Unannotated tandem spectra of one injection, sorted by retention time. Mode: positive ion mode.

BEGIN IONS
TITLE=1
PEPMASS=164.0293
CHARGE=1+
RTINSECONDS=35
62.9816 100
120.0032 72
164.0295 36
END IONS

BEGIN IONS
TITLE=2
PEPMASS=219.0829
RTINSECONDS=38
62.9816 11
86.9928 8
159.0503 70
177.0608 45
202.0562 6
219.0826 100
END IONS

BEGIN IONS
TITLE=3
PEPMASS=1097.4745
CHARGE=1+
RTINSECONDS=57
229.1549 17
241.0822 18
244.0932 17
357.2137 16
369.1411 36
484.1680 30
501.1946 37
612.2269 68
741.2692 100
869.3280 39
END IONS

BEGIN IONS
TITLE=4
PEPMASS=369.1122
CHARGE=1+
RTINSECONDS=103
176.0384 17
178.0541 51
196.0646 19
204.0334 10
222.0439 100
240.0545 40
351.1020 8
369.1126 76
END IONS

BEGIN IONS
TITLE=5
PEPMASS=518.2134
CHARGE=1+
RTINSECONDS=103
120.0808 16
206.0664 9
224.0770 4
242.0876 13
335.1244 9
353.1352 22
371.1457 100
END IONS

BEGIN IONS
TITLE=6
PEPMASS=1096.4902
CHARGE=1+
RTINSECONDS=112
357.2133 14
369.1406 22
483.1837 25
500.2102 20
594.2159 15
611.2425 81
723.2584 24
740.2853 100
851.3183 28
868.3445 35
END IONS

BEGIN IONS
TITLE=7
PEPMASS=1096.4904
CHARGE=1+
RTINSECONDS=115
357.2137 15
369.1410 24
483.1840 25
500.2106 19
594.2161 17
611.2428 79
723.2586 23
740.2851 100
851.3175 26
868.3441 39
END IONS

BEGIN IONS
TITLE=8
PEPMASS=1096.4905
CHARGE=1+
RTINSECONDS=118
241.0819 14
369.1408 21
483.1834 23
500.2103 19
594.2159 17
611.2424 78
723.2582 23
740.2849 100
851.3170 25
868.3437 38
END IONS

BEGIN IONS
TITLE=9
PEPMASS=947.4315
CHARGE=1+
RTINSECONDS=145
171.1131 4
199.1080 5
217.1186 5
268.1295 5
369.1778 7
603.2994 13
695.3005 5
713.3110 13
731.3213 38
947.4332 100
END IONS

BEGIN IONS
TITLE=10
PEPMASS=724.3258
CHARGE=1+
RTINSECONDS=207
83.0608 3
86.0969 9
110.0720 33
267.1107 4
285.1212 24
327.1320 3
549.2831 2
577.2776 7
706.3180 4
724.3315 100
END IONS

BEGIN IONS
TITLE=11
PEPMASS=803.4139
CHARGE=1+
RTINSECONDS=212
129.1022 7
217.1187 5
226.1180 4
231.0975 4
283.1412 4
474.2204 8
559.3109 5
569.2936 7
587.3049 40
803.4154 100
END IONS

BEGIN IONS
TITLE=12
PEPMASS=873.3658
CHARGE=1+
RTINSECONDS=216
146.0271 46
230.1138 62
275.0698 27
303.0649 63
388.1179 13
432.1077 88
501.2021 10
517.1965 12
545.1919 100
644.2602 57
END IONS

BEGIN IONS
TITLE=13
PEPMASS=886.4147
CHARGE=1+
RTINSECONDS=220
195.1129 10
199.1079 12
227.1028 18
324.1556 30
409.2450 10
437.2399 14
635.3040 10
653.3145 22
670.3409 100
886.4156 45
END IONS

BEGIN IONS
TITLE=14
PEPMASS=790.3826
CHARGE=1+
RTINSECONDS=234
127.0865 5
155.0815 9
243.1340 7
256.1293 5
284.1243 21
322.1397 4
375.0800 4
415.2194 100
623.2679 4
628.3310 4
END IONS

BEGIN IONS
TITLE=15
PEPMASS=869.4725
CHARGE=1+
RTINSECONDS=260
244.1658 8
324.1559 17
325.1592 9
325.1874 12
522.2204 9
523.2235 14
636.3077 15
671.3447 22
851.3984 10
869.4742 100
END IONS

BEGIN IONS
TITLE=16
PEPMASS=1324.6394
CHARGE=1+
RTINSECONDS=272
129.1023 2
227.0656 3
337.1513 3
671.2729 2
1054.5049 2
1072.5265 4
1177.0283 2
1209.5740 5
1303.5416 2
1324.6405 100
END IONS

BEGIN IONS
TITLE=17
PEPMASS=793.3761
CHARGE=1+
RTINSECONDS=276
229.1549 11
314.1464 3
560.2507 4
631.3242 4
673.3349 44
680.2967 2
757.3561 3
793.3771 100
END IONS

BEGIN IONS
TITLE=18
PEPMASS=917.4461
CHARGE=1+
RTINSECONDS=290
167.0818 6
184.1083 6
195.0767 5
212.1033 35
229.1550 61
440.2512 100
442.1833 4
527.2472 5
755.3945 13
END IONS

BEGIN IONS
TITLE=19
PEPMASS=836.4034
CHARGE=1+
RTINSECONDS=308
130.0501 4
147.0767 11
233.1289 8
244.1296 100
261.1239 6
269.1501 5
504.2462 69
539.2515 4
674.3519 6
782.3731 7
END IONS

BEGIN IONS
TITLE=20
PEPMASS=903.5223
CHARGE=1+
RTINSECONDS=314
183.1495 6
211.1445 6
229.1551 100
342.2395 43
360.1960 12
562.2917 35
END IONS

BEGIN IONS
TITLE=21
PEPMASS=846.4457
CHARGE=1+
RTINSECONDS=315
230.1140 100
243.1344 16
285.1450 39
341.1715 15
369.1666 19
398.2296 27
482.2508 28
497.2982 24
581.3195 35
617.3408 28
END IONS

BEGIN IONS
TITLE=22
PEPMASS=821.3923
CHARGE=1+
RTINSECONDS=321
213.1238 10
217.1340 12
245.1137 100
269.1501 8
457.2456 8
489.2354 60
541.2670 11
659.3409 10
701.3514 9
737.3513 7
END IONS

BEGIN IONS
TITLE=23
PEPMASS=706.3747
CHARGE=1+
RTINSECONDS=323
180.0281 3
350.2078 3
375.2397 11
447.2248 7
449.2770 2
464.2515 10
592.3362 7
617.3680 17
689.3531 24
706.3796 100
END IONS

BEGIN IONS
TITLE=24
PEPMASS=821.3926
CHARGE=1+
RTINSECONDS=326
245.1136 100
249.1238 18
279.1344 25
489.2353 66
493.2454 19
523.2561 20
527.2834 16
737.3513 45
749.3513 23
767.3621 34
END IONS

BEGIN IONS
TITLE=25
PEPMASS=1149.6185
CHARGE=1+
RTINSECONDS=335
217.1340 9
245.1138 52
387.2397 4
415.2350 11
489.2355 54
659.3409 100
END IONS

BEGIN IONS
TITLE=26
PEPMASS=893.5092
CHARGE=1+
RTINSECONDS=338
124.0871 16
209.1036 4
281.1249 5
491.2620 5
548.2839 12
554.3310 4
633.3730 4
661.3678 11
774.4518 8
893.5099 100
END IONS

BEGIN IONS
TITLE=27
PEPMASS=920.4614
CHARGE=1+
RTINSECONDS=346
199.1081 13
217.1339 8
227.1030 20
344.1824 100
541.2671 9
588.3041 85
758.4100 16
800.4205 12
836.4204 8
884.4421 9
END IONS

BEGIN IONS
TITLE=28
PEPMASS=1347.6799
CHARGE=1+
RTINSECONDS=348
274.1400 9
298.1762 7
361.1727 5
571.3096 32
734.3732 11
759.3680 8
777.3809 10
1056.5376 11
1074.5493 22
1347.6823 100
END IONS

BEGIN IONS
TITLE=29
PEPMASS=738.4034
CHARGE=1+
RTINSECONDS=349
152.0830 27
211.1457 25
236.1048 24
293.1631 28
377.1850 27
576.3553 26
618.3659 100
702.3875 80
720.3984 29
738.4088 75
END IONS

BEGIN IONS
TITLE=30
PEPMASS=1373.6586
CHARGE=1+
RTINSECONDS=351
212.1036 13
229.1553 33
440.2515 34
516.2104 11
534.2211 31
916.4074 29
934.4179 100
1086.5497 10
1145.5139 17
1373.6622 100
END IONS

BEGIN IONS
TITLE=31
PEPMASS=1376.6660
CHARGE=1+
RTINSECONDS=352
229.1544 15
440.2492 10
619.3268 18
649.3110 7
758.4118 11
877.9094 7
935.4148 19
936.4199 30
937.4227 48
1376.6642 100
END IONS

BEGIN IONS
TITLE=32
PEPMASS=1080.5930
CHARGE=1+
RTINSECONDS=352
308.1973 11
409.2454 8
537.3043 7
620.3417 10
638.3522 13
765.4155 10
852.4843 93
866.4639 47
1062.5865 8
1080.5956 100
END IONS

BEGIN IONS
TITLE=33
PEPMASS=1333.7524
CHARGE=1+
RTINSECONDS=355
178.1342 6
183.1495 9
211.1445 14
223.1558 12
251.1507 18
326.2081 15
461.2880 8
576.3515 100
758.4088 7
END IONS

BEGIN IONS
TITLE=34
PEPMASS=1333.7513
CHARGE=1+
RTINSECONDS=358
178.1340 7
183.1495 10
211.1444 15
223.1557 11
251.1506 19
326.2079 14
461.2878 7
576.3512 100
758.4086 6
END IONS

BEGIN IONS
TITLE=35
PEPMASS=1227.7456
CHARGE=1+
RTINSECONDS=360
178.1341 10
183.1494 11
211.1443 16
223.1556 13
251.1505 21
326.2078 17
327.2111 7
461.2875 8
576.3511 100
577.3539 84
END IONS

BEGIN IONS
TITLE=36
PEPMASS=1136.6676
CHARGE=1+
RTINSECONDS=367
226.1188 100
339.2032 57
340.2063 42
468.2462 80
469.2492 92
470.2515 39
581.3301 37
582.3333 57
583.3359 39
909.5679 72
END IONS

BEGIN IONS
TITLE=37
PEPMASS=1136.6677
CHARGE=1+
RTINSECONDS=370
115.0867 3
198.1240 3
226.1189 14
339.2034 9
468.2462 16
581.3307 9
680.3990 5
808.4942 3
907.5626 17
1136.6693 100
END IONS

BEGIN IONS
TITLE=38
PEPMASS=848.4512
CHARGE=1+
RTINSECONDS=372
193.1086 2
229.1550 10
437.2299 3
615.3256 5
686.3989 6
728.4096 43
735.3707 3
812.4306 3
830.4415 2
848.4521 100
END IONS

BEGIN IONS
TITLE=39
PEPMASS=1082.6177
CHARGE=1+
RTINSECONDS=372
309.2001 4
640.3554 4
853.4838 10
854.4879 26
855.4900 40
866.4785 4
867.4830 10
868.4855 19
1064.6060 6
1082.6162 100
END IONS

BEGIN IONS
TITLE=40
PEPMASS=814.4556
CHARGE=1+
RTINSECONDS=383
244.1295 100
291.1706 13
293.1863 14
321.1814 17
440.2516 40
487.2927 17
517.3032 25
742.4155 16
760.4258 21
814.4617 75
END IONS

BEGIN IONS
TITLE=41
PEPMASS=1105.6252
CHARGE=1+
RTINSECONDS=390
308.1969 19
391.2339 11
409.2446 14
537.3032 15
620.3401 16
638.3503 33
852.4816 100
891.4929 47
1087.6128 10
1105.6208 50
END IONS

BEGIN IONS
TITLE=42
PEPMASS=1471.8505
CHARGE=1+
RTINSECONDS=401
537.3026 9
620.3397 12
638.3506 16
865.4771 9
933.5396 11
1032.6067 11
1160.6656 9
1244.7228 11
1259.7333 100
1471.8480 77
END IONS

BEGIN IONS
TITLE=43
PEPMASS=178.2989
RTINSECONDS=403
51.9248 86
91.0540 76
95.0603 100
101.8673 80
105.0140 77
112.0354 87
END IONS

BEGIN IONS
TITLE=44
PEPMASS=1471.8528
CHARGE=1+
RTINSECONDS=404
620.3395 10
638.3506 16
865.4780 10
933.5391 10
1032.6075 10
1160.6660 10
1242.7069 9
1244.7235 10
1259.7334 100
1471.8480 76
END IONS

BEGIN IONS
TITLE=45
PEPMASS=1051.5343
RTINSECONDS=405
155.0817 7
217.1339 7
229.1550 34
245.1289 5
286.1766 12
361.1766 11
383.2296 100
627.3511 42
889.4832 15
931.4928 7
END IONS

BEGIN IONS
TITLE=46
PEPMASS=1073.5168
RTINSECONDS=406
840.3892 13
953.4734 100
1037.4943 8
1055.5055 6
1073.5167 25
END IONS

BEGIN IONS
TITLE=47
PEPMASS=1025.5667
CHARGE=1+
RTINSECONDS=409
120.0808 13
217.1338 13
456.2692 12
583.3251 9
584.3282 19
585.3309 18
782.4647 22
783.4672 46
828.4337 42
829.4368 100
END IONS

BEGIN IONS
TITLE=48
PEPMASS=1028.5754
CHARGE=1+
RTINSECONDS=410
120.0807 11
584.3267 14
585.3299 15
586.3325 12
783.4659 21
784.4686 34
828.4318 16
829.4351 50
830.4377 80
1028.5740 100
END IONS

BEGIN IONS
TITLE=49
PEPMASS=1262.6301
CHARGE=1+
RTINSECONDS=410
230.1139 11
337.2240 35
343.1660 11
365.2192 29
594.3260 100
838.4477 31
979.4943 14
1178.5905 12
1190.5900 23
1208.6013 22
END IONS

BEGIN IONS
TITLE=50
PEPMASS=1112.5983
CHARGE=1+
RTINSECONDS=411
120.0807 10
217.1337 13
342.1819 12
455.2662 19
472.2927 9
555.3305 8
583.3253 26
781.4623 36
914.4641 100
1112.6017 74
END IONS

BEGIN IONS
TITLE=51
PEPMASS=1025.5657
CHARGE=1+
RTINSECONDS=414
120.0805 12
217.1332 11
456.2693 9
583.3244 10
584.3281 20
585.3303 16
782.4646 19
783.4675 42
828.4342 38
829.4372 100
END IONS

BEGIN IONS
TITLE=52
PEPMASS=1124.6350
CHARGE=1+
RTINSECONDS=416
120.0808 12
217.1339 10
456.2693 10
583.3253 11
584.3287 18
585.3311 13
782.4655 23
783.4677 35
927.5037 40
928.5064 100
END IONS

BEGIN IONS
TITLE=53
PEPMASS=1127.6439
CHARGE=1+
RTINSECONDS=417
120.0805 11
584.3281 16
585.3309 12
782.4647 14
783.4672 21
784.4702 26
927.5034 12
928.5057 45
929.5085 85
1127.6461 100
END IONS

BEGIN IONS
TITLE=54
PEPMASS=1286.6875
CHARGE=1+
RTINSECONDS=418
217.1340 12
342.1821 15
427.2715 13
455.2664 22
583.3253 65
889.4838 18
907.4943 18
926.5001 100
1214.6482 14
1232.6586 17
END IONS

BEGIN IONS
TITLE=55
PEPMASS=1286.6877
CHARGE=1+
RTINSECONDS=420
342.1815 19
455.2662 21
583.3247 46
584.3281 76
585.3307 38
909.4996 27
926.5012 24
927.5031 65
928.5059 100
1126.6449 22
END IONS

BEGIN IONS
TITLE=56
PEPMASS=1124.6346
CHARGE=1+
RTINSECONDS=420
120.0807 11
217.1336 12
245.1286 8
342.1818 11
455.2661 15
472.2924 8
583.3251 29
781.4622 44
926.5002 100
1124.6376 64
END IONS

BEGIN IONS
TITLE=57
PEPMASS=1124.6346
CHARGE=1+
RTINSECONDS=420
120.0805 12
217.1332 12
456.2693 11
583.3245 10
584.3279 13
585.3298 13
782.4639 23
783.4675 32
927.5026 43
928.5054 100
END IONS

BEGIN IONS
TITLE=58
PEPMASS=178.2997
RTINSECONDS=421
53.9537 91
174.0616 100
END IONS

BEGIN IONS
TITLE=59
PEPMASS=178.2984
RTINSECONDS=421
101.0901 100
END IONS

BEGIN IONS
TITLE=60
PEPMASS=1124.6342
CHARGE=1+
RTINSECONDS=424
120.0806 9
217.1333 11
245.1283 8
342.1810 11
455.2650 15
472.2915 10
583.3235 29
781.4592 39
926.4973 100
1124.6333 62
END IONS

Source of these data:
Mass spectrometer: Orbitrap Fusion Lumos
Preparation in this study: Culture extracted with methanol-water (4:1); reverse-phase C18 LC-MS, positive electrospray, Orbitrap Fusion Lumos.
Treatment: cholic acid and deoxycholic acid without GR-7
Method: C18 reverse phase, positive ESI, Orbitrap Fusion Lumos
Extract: methanol-water (4:1)
Run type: medium control
Material: culture
Title: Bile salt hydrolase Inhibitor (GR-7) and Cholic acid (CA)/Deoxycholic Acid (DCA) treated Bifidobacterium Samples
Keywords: Bifidobacterium, Bile Acids, GR-7
